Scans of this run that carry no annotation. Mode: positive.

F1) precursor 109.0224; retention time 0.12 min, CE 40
72.9372 6
74.9979 3
77.9986 4
86.0066 11
87.0040 100
90.9477 5
95.0120 3
96.0094 30

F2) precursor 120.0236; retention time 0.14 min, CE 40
56.9652 10
60.0447 100
61.0399 13
61.0480 6
78.9970 4
97.0077 36
97.0285 4
120.0235 28

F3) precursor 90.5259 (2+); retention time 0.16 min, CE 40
56.9651 100
58.5048 6
67.5100 42
76.5152 58
79.0179 6
85.5206 12
88.0230 10

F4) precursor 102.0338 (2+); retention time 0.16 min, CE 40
55.0546 18
56.9651 100
58.5048 7
59.0494 6
60.0447 19
67.5100 41
76.5152 52
79.0179 23
83.0490 9
84.9599 4
85.5205 8
88.0233 36
97.0284 4

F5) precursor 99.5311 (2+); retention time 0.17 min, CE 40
56.9651 87
58.5049 6
60.0448 16
67.5100 34
72.0445 6
72.9374 5
76.5151 100
79.0180 10
81.0701 5
85.5206 62
87.0040 24
88.0041 6
88.0232 19
96.0095 4
97.0098 10
113.9633 13
115.9643 6
131.9738 10

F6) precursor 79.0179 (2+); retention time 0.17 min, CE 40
56.9651 100
58.5048 5
60.0448 5
67.5100 39
76.5152 45
85.5205 11

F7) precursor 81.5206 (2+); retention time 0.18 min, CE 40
53.0390 6
56.9651 100
58.5050 6
59.5214 6
60.9579 5
67.5100 46
68.5263 4
71.0291 12
76.5151 51
78.5118 3
79.0543 12
85.5205 6

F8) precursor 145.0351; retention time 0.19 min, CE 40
56.9651 19
71.0493 4
78.9970 4
84.9597 100
85.0285 3
97.0077 18
102.9704 30
120.9809 13
121.9660 5
122.0191 63
136.0456 3
138.9914 3

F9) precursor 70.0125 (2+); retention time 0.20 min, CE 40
53.0026 6
56.9651 100
57.0265 4
58.5049 6
58.5138 4
67.5099 44
71.9640 4
73.8763 4
76.5151 66
85.5203 5
85.6540 5
107.7357 4
121.3630 4

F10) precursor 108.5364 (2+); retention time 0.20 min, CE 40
56.9651 53
60.0448 36
67.0543 26
67.5100 12
76.5151 100
79.0177 8
79.0544 7
80.0495 12
81.0446 8
81.0699 18
85.5203 64
86.0065 11
86.5057 8
88.0040 6
88.0231 23
97.0286 30
116.0017 12
134.0121 24

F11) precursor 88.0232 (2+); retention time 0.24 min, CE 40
56.9651 100
58.5048 5
60.0447 15
67.5100 29
70.0651 5
74.9754 4
76.5151 82
79.0178 4
85.5206 44
88.0231 6

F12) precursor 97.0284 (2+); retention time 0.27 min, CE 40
55.0546 11
56.0498 9
56.9651 83
60.0448 19
67.5101 18
69.0337 19
69.0447 8
69.0701 8
70.0287 8
70.0401 8
76.5151 100
79.0543 10
80.0130 13
85.5204 69
88.0231 10
97.0287 46
116.0018 9
134.0120 16

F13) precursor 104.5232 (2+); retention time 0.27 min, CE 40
56.9651 100
58.0290 10
58.0654 80
59.0492 8
60.0446 27
60.0811 72
60.9580 26
61.0398 24
67.5100 9
76.5151 12
83.9756 15
84.9597 25
86.0600 10
86.9927 10
88.0231 11
91.0102 16
97.0075 7
123.0139 35

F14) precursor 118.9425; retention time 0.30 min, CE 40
59.0732 5
60.0447 100
72.9372 4
90.9478 5

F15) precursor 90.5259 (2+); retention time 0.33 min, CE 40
56.9651 100
58.5048 5
67.5100 43
76.5152 57
79.0179 7
85.5206 13
88.0231 13

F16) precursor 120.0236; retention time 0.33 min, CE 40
56.9651 9
60.0448 100
61.0399 22
61.0480 4
78.9969 5
84.9596 33
97.0076 24
102.9702 8
120.0236 15

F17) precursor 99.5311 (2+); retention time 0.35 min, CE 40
56.9651 89
58.5049 6
60.0447 15
67.5100 32
71.0492 4
72.0445 7
74.9754 4
76.5151 100
79.0180 17
85.5206 52
87.0041 3
88.0231 23
94.5257 3
97.0079 5
97.0286 4

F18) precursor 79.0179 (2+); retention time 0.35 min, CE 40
56.9651 100
58.5049 5
67.5100 39
76.5152 47
85.5206 9

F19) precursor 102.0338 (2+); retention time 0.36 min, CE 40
55.0546 27
56.9651 100
57.0338 6
57.0703 4
58.5048 7
59.0493 8
60.0447 36
60.9579 4
67.5100 38
76.5152 42
78.5116 5
79.0179 25
83.0490 9
84.9597 53
85.0284 9
85.5206 5
88.0233 30
120.9806 8

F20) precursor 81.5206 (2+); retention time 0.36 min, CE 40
53.0390 4
56.9651 100
58.5049 6
60.9580 10
67.5100 44
68.5265 4
69.5072 9
71.0291 5
76.5151 45
78.5122 7
79.0544 6
85.5204 7

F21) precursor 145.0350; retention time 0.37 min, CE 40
56.9651 17
84.9597 100
85.9634 3
97.0079 7
102.9704 23
116.9663 4
120.9805 16
122.0192 18
136.0451 3

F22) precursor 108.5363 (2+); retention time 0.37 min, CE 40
56.9651 62
60.0447 29
67.0544 24
67.5098 14
76.5151 100
79.0179 9
79.0543 4
80.0496 12
81.0701 10
85.5205 93
88.0230 18
94.5257 5
97.0284 21
97.9913 5
116.0017 10
125.9610 9
134.0119 26
152.0228 8

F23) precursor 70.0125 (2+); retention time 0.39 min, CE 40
56.9651 100
58.5049 5
67.5101 45
76.5151 47
85.5203 5
92.0773 3

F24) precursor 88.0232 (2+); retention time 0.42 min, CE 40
56.9651 100
58.5048 5
60.0448 12
67.5100 31
70.0652 4
74.9753 4
76.5151 68
79.0179 6
85.5204 35
88.0232 6

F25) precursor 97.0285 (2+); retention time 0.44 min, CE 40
55.0546 8
56.0497 11
56.9651 100
60.0449 19
67.5101 22
69.0337 19
69.0448 8
76.5151 94
78.9970 9
79.0177 8
80.0130 15
83.5229 8
85.5206 94
88.0235 14
94.5257 7
97.0286 49
116.0017 9
134.0122 13

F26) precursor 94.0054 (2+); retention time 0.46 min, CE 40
51.9953 2
56.9652 12
58.0290 17
59.0367 3
59.8328 1
64.6182 1
64.9548 2
67.0543 2
71.0290 7
76.9787 12
78.9672 1
80.0343 2
84.9598 2
91.0102 2
91.0539 1
94.0053 100
119.4036 1
175.1275 1

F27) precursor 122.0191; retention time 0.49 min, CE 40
56.9651 26
61.0398 10
78.9973 4
79.0178 8
79.0540 3
84.9598 78
88.0232 7
95.0491 4
97.0078 42
99.0033 9
102.9705 20
105.0031 3
122.0191 100

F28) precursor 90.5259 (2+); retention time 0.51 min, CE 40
56.9651 100
58.5048 8
67.5100 46
76.5151 52
79.0179 9
85.5204 10
88.0232 10

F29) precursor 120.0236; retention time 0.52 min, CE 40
56.9426 4
56.9650 16
60.0448 100
61.0400 38
72.9373 6
78.9971 6
84.9597 69
90.9477 6
97.0077 43
102.9704 17
120.0235 30

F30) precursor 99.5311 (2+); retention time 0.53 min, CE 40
56.9651 100
58.5049 5
60.0447 10
67.5100 39
71.0494 5
72.0445 8
74.9756 3
76.5153 90
77.0127 3
79.0179 18
85.5206 49
88.0232 29
94.5260 4
97.0077 8

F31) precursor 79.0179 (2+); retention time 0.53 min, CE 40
56.9651 100
58.5048 6
67.5100 35
76.5151 43
85.5207 8

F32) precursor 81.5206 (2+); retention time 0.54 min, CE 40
56.9651 100
58.5048 4
59.5213 3
60.9580 11
67.5100 32
69.5074 7
71.0291 5
74.9755 4
76.5151 49
78.5121 8
79.0543 5
85.5205 11

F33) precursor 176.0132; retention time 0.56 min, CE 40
55.9347 17
72.9372 4
78.9969 12
97.0077 77
106.9920 25
125.0023 100
128.9509 6
138.0337 9
146.9617 10
148.0184 5
158.0023 6
166.0283 11
176.0132 10

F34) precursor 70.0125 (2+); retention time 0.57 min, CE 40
56.9651 100
67.5100 36
76.5152 48
85.5203 6

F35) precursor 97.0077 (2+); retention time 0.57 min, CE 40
56.0498 2
56.9651 26
60.0448 5
60.9868 3
67.5100 5
69.0337 3
74.9754 2
76.5151 23
78.9970 10
79.0179 2
80.0130 2
83.5229 2
85.5206 16
88.0232 2
94.5257 1
97.0077 100
116.0022 1
134.0120 2

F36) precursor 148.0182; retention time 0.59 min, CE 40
56.9651 8
60.9868 4
78.9970 11
84.9597 65
88.9527 11
97.0077 100
102.9705 17
107.0007 4
120.0237 20
120.0321 4
120.9809 10
125.0022 3
125.9610 4
130.0075 5
130.0162 3
138.0337 10
148.0183 25

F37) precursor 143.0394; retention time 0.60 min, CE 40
56.9651 10
84.9597 100
97.0077 3
102.9704 18
120.0234 4
120.9807 6

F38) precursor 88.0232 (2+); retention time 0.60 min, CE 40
56.9651 100
58.5049 5
60.0448 7
67.5100 33
76.5151 70
79.0180 5
85.5206 34
88.0232 8

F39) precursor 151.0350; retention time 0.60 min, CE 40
56.9652 9
68.9822 17
82.0139 10
86.9926 42
97.0079 10
99.0032 14
100.0244 62
105.0032 100
105.9629 8
106.0042 8
107.9598 16
118.0349 54
122.0192 23
123.0139 41
128.0192 68
132.9981 8
137.9836 9
146.0297 31

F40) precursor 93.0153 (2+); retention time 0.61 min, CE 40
56.9651 83
58.0290 7
59.5213 7
60.5017 8
60.9580 100
67.5100 8
68.5265 5
69.5068 58
71.0292 47
76.5151 7
78.5118 67
80.0345 22
81.0144 8
84.9597 26
87.5171 12
90.0198 11
91.0102 6
102.9700 8

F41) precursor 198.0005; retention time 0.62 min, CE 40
83.6957 4
97.0074 7
131.3467 3
174.9850 100
198.0013 18

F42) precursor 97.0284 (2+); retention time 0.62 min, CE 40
56.0498 8
56.9651 100
60.0448 17
60.9868 6
67.5100 16
69.0338 11
69.0449 4
74.5178 5
76.5151 83
78.9970 20
79.0179 5
80.0130 7
83.5231 11
85.5206 66
88.0231 15
97.0285 26
134.0127 4

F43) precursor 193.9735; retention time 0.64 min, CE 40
51.6135 71
53.6980 73
58.7070 100
62.6218 89
81.2161 82
87.7139 83
136.1969 88

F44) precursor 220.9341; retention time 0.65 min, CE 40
90.9768 100

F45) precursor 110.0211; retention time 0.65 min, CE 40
52.9556 56
56.9652 100
79.0180 91
88.0232 92
105.0036 86

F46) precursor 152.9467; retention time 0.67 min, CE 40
56.1685 88
71.9753 90
84.7211 80
93.0739 80
94.2408 100
97.9332 97
100.3917 96
113.2450 85

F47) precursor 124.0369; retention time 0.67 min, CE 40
70.2762 60
82.9448 100
90.6982 75

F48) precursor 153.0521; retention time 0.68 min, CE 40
51.1201 92
59.0565 84
119.3411 100
148.6069 98

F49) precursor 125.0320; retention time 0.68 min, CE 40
82.9448 100
84.9114 89
84.9600 92
110.7069 92

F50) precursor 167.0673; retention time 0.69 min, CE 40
67.9154 10
80.9477 100
83.9851 11
92.0817 13
98.9191 71
114.1373 11

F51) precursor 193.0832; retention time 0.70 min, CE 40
62.9820 62
80.9484 14
84.0809 62
85.0843 69
134.0190 100
141.0309 13

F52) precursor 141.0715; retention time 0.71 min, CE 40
74.0963 12
80.9478 96
82.9451 100
95.0852 4

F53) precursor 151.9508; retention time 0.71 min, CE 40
82.9448 73
110.0711 100
120.8820 51

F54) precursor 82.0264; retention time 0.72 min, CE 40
53.0390 100
54.0424 9
55.0546 39
79.0543 12

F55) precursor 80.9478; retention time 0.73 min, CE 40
53.0390 100
79.0542 9
80.9478 21

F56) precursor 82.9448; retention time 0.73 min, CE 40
53.0390 7
55.0182 25
55.0547 100
56.0498 86
82.9451 26

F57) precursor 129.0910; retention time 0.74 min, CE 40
56.0497 6
84.0443 100
85.0285 4

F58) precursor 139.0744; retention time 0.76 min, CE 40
74.0964 100
95.0492 22
95.9445 40
139.0753 22

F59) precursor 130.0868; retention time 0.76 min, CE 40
56.0496 7
84.0443 100
85.0285 4
85.0478 3

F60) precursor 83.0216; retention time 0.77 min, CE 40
54.0739 11
55.0546 100
56.0498 71
77.8831 8

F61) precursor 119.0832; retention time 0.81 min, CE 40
58.0655 88
59.0732 100
60.0765 3
88.9138 3

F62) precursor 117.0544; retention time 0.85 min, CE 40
70.0652 100
71.0685 11

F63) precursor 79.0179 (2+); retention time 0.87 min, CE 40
56.9651 100
58.5048 5
67.5100 40
76.5152 43
85.5205 6

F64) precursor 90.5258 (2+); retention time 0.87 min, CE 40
56.9651 100
58.5048 7
67.5100 47
76.5152 54
79.0179 10
85.5205 9
88.0233 11

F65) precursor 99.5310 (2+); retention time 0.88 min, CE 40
56.9651 100
58.5048 8
60.0447 7
67.5100 39
69.0337 4
71.0491 6
72.0445 13
74.9752 3
76.5151 80
77.0128 10
79.0180 23
85.5204 33
86.0179 6
88.0232 32
97.0077 9
97.0286 4

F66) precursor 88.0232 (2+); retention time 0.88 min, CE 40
56.9651 100
58.5048 4
60.0448 6
67.5100 37
70.0652 9
71.0492 60
74.9754 4
76.5151 61
77.0128 7
79.0179 6
85.5204 19
86.0180 4
88.0233 8

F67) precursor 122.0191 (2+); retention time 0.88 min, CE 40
56.9651 23
61.0399 14
78.9970 3
79.0174 3
84.9597 100
95.0491 3
97.0077 34
99.0033 3
102.9704 26
105.0031 9
122.0191 77

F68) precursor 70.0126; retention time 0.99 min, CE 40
56.9651 100
67.5099 29

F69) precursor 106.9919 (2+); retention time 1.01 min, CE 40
56.9651 29
58.0447 4
60.0446 8
60.9580 5
64.5943 4
68.9523 5
71.9295 10
76.5151 4
78.9970 7
79.0543 46
83.5231 5
85.1872 4
88.9528 21
97.0075 100
114.4065 5
125.9614 9
142.9439 4
213.4616 4

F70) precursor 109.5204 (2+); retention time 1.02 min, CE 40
56.9651 100
62.9901 54
65.0058 33
67.0543 17
67.5100 19
76.5151 36
77.0127 14
81.0334 7
84.0150 14
85.0284 13
85.5203 17
87.0041 8
88.0232 9
89.0070 16
90.9030 17
98.0123 43
105.0031 7
107.0173 9

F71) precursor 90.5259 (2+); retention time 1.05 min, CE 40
56.9651 100
58.5049 8
67.5100 42
76.5151 53
79.0179 7
85.5206 10
88.0232 12

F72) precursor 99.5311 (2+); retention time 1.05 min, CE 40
56.9651 100
58.5049 10
60.0447 6
67.5100 53
71.0493 6
72.0445 11
76.5152 74
77.0129 7
79.0179 25
85.5205 26
88.0232 28
97.0076 13
97.0286 5

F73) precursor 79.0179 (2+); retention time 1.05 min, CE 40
56.9651 100
58.5049 6
67.5100 40
74.9753 3
76.5151 46
85.5206 7

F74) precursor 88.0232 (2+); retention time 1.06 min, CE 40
56.9651 100
58.5048 5
60.0447 8
67.5100 36
74.9754 3
76.5152 58
77.0129 4
79.0179 6
85.5205 20
86.0180 3
88.0233 8

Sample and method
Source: Canis lupus familiaris
Instrument: Thermo Q Exactive Orbitrap
Run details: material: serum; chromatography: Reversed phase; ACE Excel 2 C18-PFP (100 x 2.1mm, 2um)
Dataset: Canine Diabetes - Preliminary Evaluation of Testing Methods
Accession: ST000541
